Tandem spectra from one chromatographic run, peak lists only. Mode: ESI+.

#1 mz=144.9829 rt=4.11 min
103.9573/11
121.9405/6
121.9667/100
122.0297/8
123.9664/13
131.9584/9
131.9788/6
144.9833/59

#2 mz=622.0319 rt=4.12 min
112.9878/5
132.0113/7
166.9593/8
170.9769/6
206.9636/6
225.9335/9
229.9241/5
241.9528/9
287.9513/12
289.9349/6
291.8785/6
336.9525/6
393.9756/9
410.9782/4
429.9496/4
446.9976/4
467.7982/6
492.0850/5
529.8294/5
540.0073/8
564.4341/11
622.0310/100

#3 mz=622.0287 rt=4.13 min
185.9519/8
225.9297/7
228.9725/7
243.9419/8
245.9473/7
246.9241/15
248.9221/10
267.9365/7
270.9832/8
285.9486/8
331.9533/7
336.9421/8
377.2367/7
403.3704/6
418.4534/8
466.1739/10
475.9981/7
477.9860/8
520.4487/6
558.0150/7
561.9487/10
622.0305/100

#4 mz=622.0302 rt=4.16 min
204.9135/6
206.9604/9
248.9138/9
269.9412/7
285.9373/9
287.9756/7
289.9895/10
332.9406/9
333.9716/7
347.9677/9
372.7814/8
413.9699/11
414.9631/9
424.8612/7
456.0049/7
458.9813/9
482.9300/9
493.9765/12
525.1407/8
540.0037/26
557.6928/9
622.0271/100

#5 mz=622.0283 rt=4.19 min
210.9265/11
226.9789/6
233.9418/10
242.9492/8
272.8877/5
288.9284/9
309.9456/7
324.9370/9
331.9536/7
349.9498/8
350.8483/5
351.9588/8
376.8326/7
393.9604/6
414.9862/6
443.9410/9
455.8921/7
457.0002/9
547.4113/6
548.0113/7
557.9862/6
622.0276/100

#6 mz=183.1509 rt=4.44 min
113.9651/5
141.9607/6
156.1398/100
159.9676/12
183.1509/83

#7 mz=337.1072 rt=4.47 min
123.0426/4
177.0535/4
181.0478/5
201.9861/6
220.0274/4
250.0020/4
265.0624/7
271.0186/6
277.1229/5
279.7025/7
293.0555/7
299.3067/6
302.6781/5
308.7020/6
310.9585/4
312.1582/4
313.2115/5
318.9081/7
325.9458/6
333.1548/4
335.2244/5
337.1077/100

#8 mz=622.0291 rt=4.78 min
180.9824/8
227.9314/11
248.9166/11
279.8894/8
287.9504/8
289.9469/6
292.9876/7
309.1259/8
336.9413/9
344.9265/9
359.4077/9
391.9805/9
413.9477/10
440.9581/8
455.4294/11
466.9520/7
468.8878/9
537.5854/8
539.9207/11
554.8520/6
561.4807/9
622.0227/100

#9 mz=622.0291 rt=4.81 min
187.9817/11
265.9486/9
267.9301/7
282.9422/6
287.9464/6
310.9416/5
343.0780/7
347.9729/6
348.1502/6
352.8057/6
355.9146/7
386.0467/4
394.9711/6
413.9780/8
475.1059/7
477.9954/17
489.1403/6
536.4056/6
558.0129/6
563.9022/6
601.8690/5
622.0327/100

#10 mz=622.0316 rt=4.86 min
199.9834/6
233.9057/6
241.9534/7
247.9205/7
326.8207/8
331.9597/10
353.9506/9
360.8976/11
413.9815/7
434.9603/7
464.3793/11
474.5471/7
475.9791/6
477.0043/6
498.9820/8
512.0250/10
527.7859/9
534.6793/7
539.9484/7
540.0162/7
580.9375/5
622.0333/100

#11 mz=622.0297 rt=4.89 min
83.0215/8
125.9909/8
243.9457/9
247.9469/10
248.9280/6
325.3381/6
331.9606/5
336.9498/7
362.8357/7
372.9618/8
376.8893/8
455.5233/8
477.3914/11
518.1059/9
523.1080/7
541.0020/13
541.4682/7
553.9355/15
576.7734/6
579.8400/6
620.0264/9
622.0262/100

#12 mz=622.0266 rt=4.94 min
201.9829/88
243.9324/35
254.9324/33
261.9060/53
316.3028/60
321.8954/50
362.8158/42
411.9805/42
413.9836/45
414.9900/45
455.9866/50
473.8841/40
475.0786/57
477.9924/100
487.0034/85
495.8854/45
516.8608/62
519.3318/45
531.3188/53
531.5147/70
540.0089/85
541.0024/35

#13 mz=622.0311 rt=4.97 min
139.0291/7
182.9671/7
183.0760/5
199.9748/6
225.9297/8
243.9423/6
245.9390/18
246.9249/7
269.9401/14
304.9239/5
336.9133/5
339.2344/6
349.8081/6
351.9678/6
354.9433/5
476.9250/6
477.0285/5
477.9920/6
493.8470/8
494.0297/9
619.3170/8
622.0266/100

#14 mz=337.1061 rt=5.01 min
155.1394/11
197.1200/7
199.9352/11
220.8795/8
233.1119/7
241.0939/8
243.9843/9
247.0504/8
253.9118/7
272.9430/8
275.0492/7
294.8759/5
306.1050/8
312.8613/8
313.1800/6
314.0540/8
314.1438/7
330.1152/7
331.2177/8
335.1782/11
337.1040/100

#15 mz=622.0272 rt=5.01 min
166.9514/7
227.9292/9
232.9537/11
243.9419/8
245.9346/6
246.9339/7
267.9453/6
268.9268/14
281.1030/6
290.9276/7
291.9719/7
312.1924/6
327.9203/7
351.9616/7
415.9738/7
427.8965/7
455.9948/7
465.2505/6
496.0002/6
540.0118/5
577.9716/4
622.0269/100

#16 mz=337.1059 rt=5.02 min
120.0860/7
146.0591/13
171.0361/7
191.9892/8
193.0035/6
205.9999/7
213.9560/21
220.9767/7
227.0310/13
273.1038/11
281.9739/11
286.9580/22
288.8773/10
290.9998/9
310.9483/8
315.3603/12
322.1785/8
325.0369/6
332.8817/11
334.9186/7
337.1030/100

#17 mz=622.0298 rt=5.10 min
97.0692/9
164.9678/11
191.9472/10
211.9236/8
227.9281/7
243.9305/11
244.9254/8
247.0708/10
254.9207/7
325.7439/9
373.9796/8
376.0168/8
384.9820/8
406.3029/8
460.8410/8
461.0120/8
478.9808/9
484.0373/13
516.9940/9
540.0164/12
578.0533/10
622.0271/100

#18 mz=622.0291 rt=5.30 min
227.9292/12
229.9243/5
232.9188/6
243.9243/6
245.9368/5
286.9385/6
290.9413/5
304.8528/6
311.9435/7
313.1274/5
314.9021/7
331.9383/5
337.1051/9
361.9274/9
447.0126/6
493.9261/6
524.4255/6
539.9796/5
540.0104/8
541.0195/10
599.1814/5
622.0270/100

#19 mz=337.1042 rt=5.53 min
167.0401/9
171.0366/9
173.9052/8
190.9671/9
193.0310/13
210.0200/8
234.1111/11
243.0986/10
255.0009/11
259.0147/12
273.1388/7
288.0149/9
291.8873/10
293.9910/9
304.9594/11
310.0197/8
312.1257/10
317.9420/11
321.8951/8
326.0528/7
329.8965/13
337.1045/100

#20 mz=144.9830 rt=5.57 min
84.9589/7
121.9670/100
122.9803/6
123.9644/8
126.0275/5
131.9610/25
144.9805/63

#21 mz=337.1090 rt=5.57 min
173.0183/9
180.9741/6
208.9779/9
217.0753/6
233.9943/7
275.0071/12
278.1415/6
284.9993/7
288.2509/7
307.9960/10
315.0384/6
318.8832/4
324.1543/5
335.2292/7
337.1069/100

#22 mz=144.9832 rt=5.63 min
121.9662/54
122.0146/13
122.9652/9
131.9626/7
133.9593/7
144.9844/100

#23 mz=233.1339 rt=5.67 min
91.0554/11
105.0736/10
117.0660/3
139.1247/4
142.0745/4
155.0734/5
178.0842/10
189.0701/4
191.0224/4
191.0601/7
191.0858/24
192.0901/3
202.0732/6
203.0847/15
204.0917/12
205.0986/18
216.0961/4
217.0132/4
217.1078/3
218.1121/18
231.1191/9
233.1321/100

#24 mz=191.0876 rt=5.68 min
97.9930/6
105.9639/22
115.0558/7
123.9628/7
149.9543/18
151.9497/5
164.0317/4
165.0685/7
167.9658/13
169.9664/9
178.0732/7
191.0867/100

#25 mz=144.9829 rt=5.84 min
97.9899/10
103.9581/7
121.9665/100
123.9638/10
131.9621/29
133.9663/4
144.9842/81

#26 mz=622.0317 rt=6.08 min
193.9041/7
200.9734/8
243.9428/7
244.9282/11
245.9347/7
270.9729/9
288.0121/11
290.8959/8
367.0646/8
387.1599/8
453.0603/8
467.4546/8
477.3857/10
477.9836/10
482.5267/15
523.8962/10
532.7499/13
536.9330/8
539.9939/10
541.0074/8
569.2878/9
622.0319/100

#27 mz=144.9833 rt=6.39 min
84.9591/6
121.9667/100
122.9761/9
123.9645/15
131.9642/31
133.9504/6
144.9809/67

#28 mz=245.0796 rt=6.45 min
81.0699/8
105.0339/8
137.1415/7
140.9989/6
142.9765/9
144.9941/9
149.0226/7
159.0208/7
163.0369/7
175.0219/7
176.9627/7
199.0638/9
200.0195/11
202.9540/7
203.9468/13
204.9792/11
222.9979/10
225.1713/10
227.0699/8
228.9497/9
238.9671/9
245.0825/100

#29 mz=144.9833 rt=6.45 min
85.0380/4
121.9676/100
122.0205/9
122.0687/11
123.9324/6
123.9666/28
131.9571/31
144.9809/66

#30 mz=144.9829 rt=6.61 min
84.9765/5
121.9666/100
122.9674/6
123.9650/8
131.9617/28
133.9580/8
144.9842/57

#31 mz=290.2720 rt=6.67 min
85.1014/4
88.0821/6
90.9776/4
98.9898/4
119.0930/5
122.0816/3
141.0034/4
146.9726/3
154.1526/5
186.0014/5
186.8653/4
202.0466/6
227.9491/5
229.9709/3
234.8941/5
240.9674/5
242.2500/21
246.2557/4
258.0874/4
263.9442/4
288.2925/7
290.2704/100

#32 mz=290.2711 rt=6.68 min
74.9338/2
121.0130/3
122.0827/3
146.0862/4
160.0030/5
164.0424/3
168.9403/2
193.0224/3
216.8739/2
221.1149/2
242.2530/10
246.9309/2
257.9316/2
261.8862/2
265.7888/4
267.0505/2
268.9785/2
272.0420/3
272.2656/4
285.1790/3
290.2702/100

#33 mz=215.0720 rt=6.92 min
131.9728/32
132.0804/17
133.9663/18
152.1167/20
156.0907/13
169.9947/18
174.9761/19
184.1109/17
185.1178/33
190.0478/26
191.0161/17
195.0285/18
206.0653/19
206.1202/12
210.0657/14
212.1114/60
213.1113/22
215.0689/100

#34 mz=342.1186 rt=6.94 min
146.0990/7
150.0901/5
184.1106/28
187.0008/6
211.0989/7
212.0713/5
212.1081/34
213.1087/5
233.0001/5
258.0784/5
268.0980/100
269.0967/18
270.1008/5
298.0746/6
302.0097/6
313.1390/8
314.0835/9
316.9374/6
325.2556/5
332.0246/7
333.1154/22
334.1132/5

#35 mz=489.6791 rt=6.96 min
184.1152/7
212.1086/10
240.0685/9
241.0755/8
256.0758/6
258.0794/19
268.0980/31
276.0943/12
280.0641/8
282.9247/6
298.0721/8
319.0965/14
328.1134/15
333.1120/35
333.3488/6
334.1009/8
336.1093/7
342.1188/71
343.1265/11
370.0990/6
388.1095/10
489.6783/100

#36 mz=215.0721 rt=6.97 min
97.0982/7
149.9411/8
175.0822/7
177.0411/8
184.1159/16
191.0517/13
196.1139/18
197.0208/8
197.0644/16
198.1425/9
200.1004/9
204.0333/14
204.0658/100
205.0319/15
206.0702/22
210.0608/8
212.0713/9
212.1055/28
213.0529/15
213.0807/8
215.0744/71

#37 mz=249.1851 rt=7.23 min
116.0031/15
131.0703/14
139.0079/8
141.9216/8
149.0666/12
162.0182/17
165.9558/10
167.9512/10
173.0280/8
177.9433/8
192.0053/10
204.0753/11
208.9861/13
224.9869/11
233.0088/11
234.8898/12
238.0633/12
241.9092/10
243.0405/13
243.0824/10
247.0262/9
249.1868/100

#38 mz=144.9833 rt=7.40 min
84.9609/7
121.9673/100
123.9648/26
131.9615/46
144.9851/67

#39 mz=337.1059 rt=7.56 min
81.0684/6
107.9588/5
149.0719/9
150.8885/5
171.9597/7
175.0098/8
220.9070/7
228.8993/5
251.0485/5
293.1927/7
315.0133/9
332.9468/7
337.1060/100

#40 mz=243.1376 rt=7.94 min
100.0017/7
118.9419/7
126.0528/11
137.1018/6
143.9959/8
149.0581/6
159.9380/5
176.9436/7
177.0233/5
185.9886/5
192.0106/8
197.8614/9
202.1281/7
209.9632/6
212.1468/8
212.8476/9
216.0261/7
217.9827/9
230.1438/5
236.9562/7
240.9377/10
243.1349/100

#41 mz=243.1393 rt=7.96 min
107.9612/8
116.0034/10
136.0073/10
150.9934/12
159.9442/9
159.9747/15
173.0025/10
177.9429/10
177.9563/9
190.0016/15
195.0953/9
202.9427/13
202.9632/13
204.9455/10
213.9572/11
216.9368/16
218.9480/11
219.9926/12
221.0290/13
222.9347/11
237.1187/12
243.1373/100

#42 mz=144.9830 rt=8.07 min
121.9668/100
123.9648/18
131.9626/42
133.9559/4
144.9843/56

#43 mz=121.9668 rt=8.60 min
80.9378/16
108.9349/5
109.0274/9
113.9698/12
121.9662/100

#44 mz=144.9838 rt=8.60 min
103.9535/4
121.9676/100
123.9666/17
131.9629/30
144.9846/51

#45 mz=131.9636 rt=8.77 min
80.9325/9
109.0277/10
121.9670/100
122.9692/8
126.9241/9

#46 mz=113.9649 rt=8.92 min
81.9988/21
88.9894/25
91.0021/100
92.0007/58
100.0074/52
102.0154/20
103.0113/29
104.0068/31
108.9568/15
113.9614/38

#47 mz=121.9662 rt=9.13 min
79.0573/12
79.9467/7
80.9314/12
98.0107/6
110.0308/8
111.9729/9
121.9683/100

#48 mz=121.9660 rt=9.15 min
85.0898/5
91.0012/6
113.8517/4
121.9651/100

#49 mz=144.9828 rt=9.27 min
121.9668/100
123.9647/16
131.9619/31
144.9829/55

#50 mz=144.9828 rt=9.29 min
121.9663/100
123.9640/15
131.9628/35
133.9603/6
144.9831/53

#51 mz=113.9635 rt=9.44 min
81.9946/14
86.9995/16
90.9451/17
91.0013/99
92.9953/17
99.0098/17
100.0104/18
100.9448/15
103.0106/46
113.9632/100

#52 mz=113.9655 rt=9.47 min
81.9963/48
90.9389/28
91.0007/100
92.0019/33
93.0021/28
100.0061/49
102.0076/16
104.0088/28
109.9405/19

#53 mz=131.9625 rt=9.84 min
90.9856/5
98.0197/10
103.9450/11
107.9488/9
108.9466/17
113.9655/8
121.9418/5
121.9662/100
123.9645/5
130.0479/8
131.9605/54

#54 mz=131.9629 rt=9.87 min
111.0196/6
119.9374/7
121.9660/100
122.9711/11

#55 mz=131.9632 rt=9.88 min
103.9450/6
121.9369/4
121.9665/100
131.9629/30

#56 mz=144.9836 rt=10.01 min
121.9673/100
123.9659/10
131.9628/33
144.9842/59

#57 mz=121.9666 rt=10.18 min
82.9363/3
84.9280/1
88.9513/3
100.9398/4
107.0281/4
108.9383/4
121.9661/100

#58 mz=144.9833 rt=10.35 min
121.9672/100
123.9639/10
131.9628/43
133.9622/4
144.9844/54

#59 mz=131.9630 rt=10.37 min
103.9476/6
107.9422/4
121.9669/100
123.9658/5
131.9637/23

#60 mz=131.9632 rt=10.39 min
107.9419/8
116.9789/5
117.9522/5
121.9669/100
123.9676/9
131.9625/19

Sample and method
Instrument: maXis 4G
Run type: pooled QC
Data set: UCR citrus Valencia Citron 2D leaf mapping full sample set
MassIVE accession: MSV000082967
